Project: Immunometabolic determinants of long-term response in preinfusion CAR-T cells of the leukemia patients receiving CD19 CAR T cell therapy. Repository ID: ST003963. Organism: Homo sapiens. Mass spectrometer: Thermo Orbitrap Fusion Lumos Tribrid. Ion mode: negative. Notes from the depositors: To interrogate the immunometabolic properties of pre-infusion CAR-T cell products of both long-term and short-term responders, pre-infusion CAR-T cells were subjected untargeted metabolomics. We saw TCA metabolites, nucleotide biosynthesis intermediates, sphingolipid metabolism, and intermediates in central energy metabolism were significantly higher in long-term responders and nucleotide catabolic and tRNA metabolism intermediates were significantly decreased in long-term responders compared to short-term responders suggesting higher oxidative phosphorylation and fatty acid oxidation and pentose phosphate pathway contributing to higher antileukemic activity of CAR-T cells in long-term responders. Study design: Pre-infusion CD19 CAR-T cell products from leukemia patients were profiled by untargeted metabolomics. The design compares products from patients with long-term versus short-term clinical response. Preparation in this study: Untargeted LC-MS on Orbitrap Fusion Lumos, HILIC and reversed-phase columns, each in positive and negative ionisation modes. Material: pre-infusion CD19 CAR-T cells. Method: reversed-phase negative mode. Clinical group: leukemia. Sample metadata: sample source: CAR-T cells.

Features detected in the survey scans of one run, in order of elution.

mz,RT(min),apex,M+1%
511.002,8.29,2.0e5,-
412.987,8.29,1.9e5,-
567.028,8.29,1.6e5,-
549.038,8.29,1.5e5,-
539.035,8.29,1.4e5,-
545.044,8.29,1.4e5,-
455.034,8.29,1.4e5,-
436.987,8.29,1.3e5,-
438.984,8.29,1.1e5,-
437.042,8.29,8.2e4,-
607.022,8.29,7.7e4,-
166.994,8.29,7.2e4,-
430.996,8.30,2.8e5,-
396.992,8.30,2.6e5,-
559.022,8.30,1.6e5,-
483.027,8.30,1.6e5,-
523.041,8.30,1.5e5,-
537.038,8.30,1.1e5,-
414.984,8.30,1.1e5,-
411.008,8.31,3.5e5,-
187.942,8.31,1.2e5,-
483.009,8.32,3.4e5,-
392.999,8.32,3.4e5,-
440.999,8.32,3.2e5,-
497.025,8.32,3.2e5,-
479.015,8.32,3.1e5,-
457.012,8.32,3.0e5,-
491.015,8.32,2.6e5,-
500.999,8.32,2.4e5,-
541.031,8.32,2.0e5,-
523.022,8.32,2.0e5,-
535.040,8.32,1.8e5,-
571.022,8.32,1.5e5,-
313.239,8.32,1.2e5,-
641.025,8.32,1.0e5,-
456.018,8.32,9.5e4,-
294.982,8.32,9.1e4,-
519.047,8.32,8.4e4,-
516.994,8.32,8.2e4,-
299.223,8.33,9.8e4,-
202.125,8.34,1.3e5,-
591.009,8.35,1.1e5,-
111.020,8.35,7.9e4,-
116.996,8.35,6.8e4,-
471.009,8.35,3.0e5,-
376.986,8.35,2.3e5,-
470.989,8.35,1.9e5,-
543.028,8.35,1.8e5,-
178.293,8.35,1.5e5,-
460.987,8.35,1.3e5,-
589.032,8.35,1.3e5,-
402.984,8.35,1.2e5,-
557.044,8.35,9.3e4,-
486.983,8.35,7.7e4,-
449.006,8.36,3.0e5,-
485.005,8.36,2.8e5,-
469.011,8.36,2.6e5,-
501.037,8.36,2.6e5,-
747.567,8.36,2.5e5,-
521.006,8.36,1.9e5,-
515.052,8.36,1.8e5,-
477.037,8.36,1.6e5,-
505.031,8.36,1.5e5,-
499.041,8.36,1.5e5,-
450.983,8.36,1.3e5,-
497.043,8.36,1.1e5,-
178.994,8.36,8.0e4,-
529.012,8.37,2.6e5,-
476.999,8.37,2.1e5,-
621.039,8.37,9.3e4,-
484.987,8.37,8.7e4,-
416.999,8.38,3.2e5,-
285.208,8.38,2.5e5,-
517.011,8.38,2.3e5,-
509.005,8.38,2.3e5,-
489.018,8.38,2.2e5,-
808.285,8.38,2.0e5,-
521.025,8.38,1.7e5,-
503.034,8.38,1.4e5,-
201.073,8.38,1.3e5,-
559.042,8.38,1.3e5,-
185.003,8.38,7.1e4,-
451.021,8.39,2.4e5,-
495.028,8.39,2.3e5,-
527.015,8.39,2.1e5,-
545.006,8.39,1.9e5,-
512.999,8.39,1.8e5,-
538.996,8.39,1.3e5,-
573.038,8.39,1.2e5,-
325.185,8.39,1.1e5,-
565.031,8.39,1.0e5,-
241.011,8.39,9.3e4,-
187.942,8.39,8.4e4,-
513.056,8.39,8.0e4,-
631.043,8.39,7.9e4,-
461.006,8.40,2.8e5,-
459.009,8.40,2.6e5,-
485.025,8.40,2.4e5,-
481.030,8.40,2.2e5,-
557.025,8.40,1.7e5,-
364.986,8.40,1.4e5,-
515.034,8.40,1.3e5,-
495.046,8.40,1.3e5,-
509.044,8.40,1.1e5,-
344.980,8.40,1.1e5,-
474.983,8.40,1.0e5,-
459.046,8.40,9.0e4,-
205.009,8.40,8.5e4,-
393.036,8.40,7.5e4,-
339.026,8.40,7.5e4,-
509.062,8.40,6.5e4,-
507.009,8.41,2.2e5,-
613.031,8.41,1.1e5,-
404.981,8.41,8.4e4,-
428.981,8.41,7.9e4,-
270.982,8.41,6.9e4,-
161.046,8.42,8.5e4,-
529.031,8.43,2.5e5,-
463.022,8.43,2.3e5,-
454.996,8.43,2.0e5,-
192.930,8.43,2.0e5,-
253.084,8.43,1.6e5,-
647.053,8.43,8.6e4,-
549.018,8.44,2.4e5,-
501.018,8.44,1.9e5,-
535.002,8.44,1.9e5,-
502.996,8.44,1.9e5,-
545.025,8.44,1.7e5,-
617.025,8.44,1.5e5,-
489.037,8.44,1.4e5,-
553.031,8.44,1.2e5,-
623.035,8.44,1.2e5,-
529.068,8.44,9.5e4,-
583.021,8.44,9.5e4,-
111.020,8.44,8.6e4,-
194.925,8.44,8.0e4,-
671.037,8.44,7.8e4,-
231.006,8.44,7.3e4,-
475.002,8.45,2.3e5,-
222.078,8.46,1.6e5,-
575.015,8.47,1.3e5,-
593.005,8.47,9.1e4,-
244.984,8.47,8.1e4,-
649.032,8.48,9.7e4,-
527.053,8.48,9.3e4,-
528.993,8.48,8.3e4,-
681.039,8.48,6.4e4,-
547.022,8.48,2.3e5,-
487.002,8.48,2.2e5,-
468.993,8.48,2.0e5,-
410.990,8.48,1.9e5,-
434.990,8.48,1.8e5,-
458.990,8.48,1.6e5,-
555.029,8.48,1.3e5,-
550.996,8.48,1.2e5,-
581.045,8.48,1.2e5,-
390.984,8.48,1.1e5,-
212.998,8.48,9.8e4,-
202.145,8.48,9.1e4,-
187.000,8.48,7.4e4,-
571.002,8.49,1.1e5,-
218.989,8.49,1.0e5,-
238.995,8.49,9.4e4,-
484.986,8.49,9.1e4,-
503.052,8.49,7.0e4,-
481.012,8.50,2.3e5,-
567.008,8.50,1.7e5,-
808.285,8.50,1.5e5,-
562.996,8.50,1.1e5,-
548.999,8.50,1.1e5,-
188.998,8.50,8.0e4,-
233.155,8.50,7.5e4,-
427.039,8.50,7.0e4,-
531.047,8.51,1.3e5,-
575.034,8.51,1.1e5,-
560.999,8.51,8.5e4,-
199.024,8.51,7.9e4,-
176.998,8.51,7.0e4,-
466.996,8.52,2.1e5,-
499.003,8.52,1.8e5,-
585.019,8.52,1.8e5,-
482.990,8.52,1.6e5,-
641.025,8.52,1.4e5,-
504.993,8.52,1.2e5,-
192.990,8.52,7.6e4,-
505.012,8.53,2.9e5,-
519.027,8.53,2.8e5,-
493.012,8.53,2.6e5,-
531.027,8.53,2.4e5,-
565.012,8.53,2.3e5,-
513.019,8.53,2.2e5,-
490.996,8.53,2.0e5,-
478.996,8.53,2.0e5,-
597.019,8.53,1.8e5,-
446.990,8.53,1.6e5,-
422.990,8.53,1.6e5,-
551.015,8.53,1.6e5,-
565.050,8.53,1.6e5,-
533.024,8.53,1.5e5,-
583.002,8.53,1.5e5,-
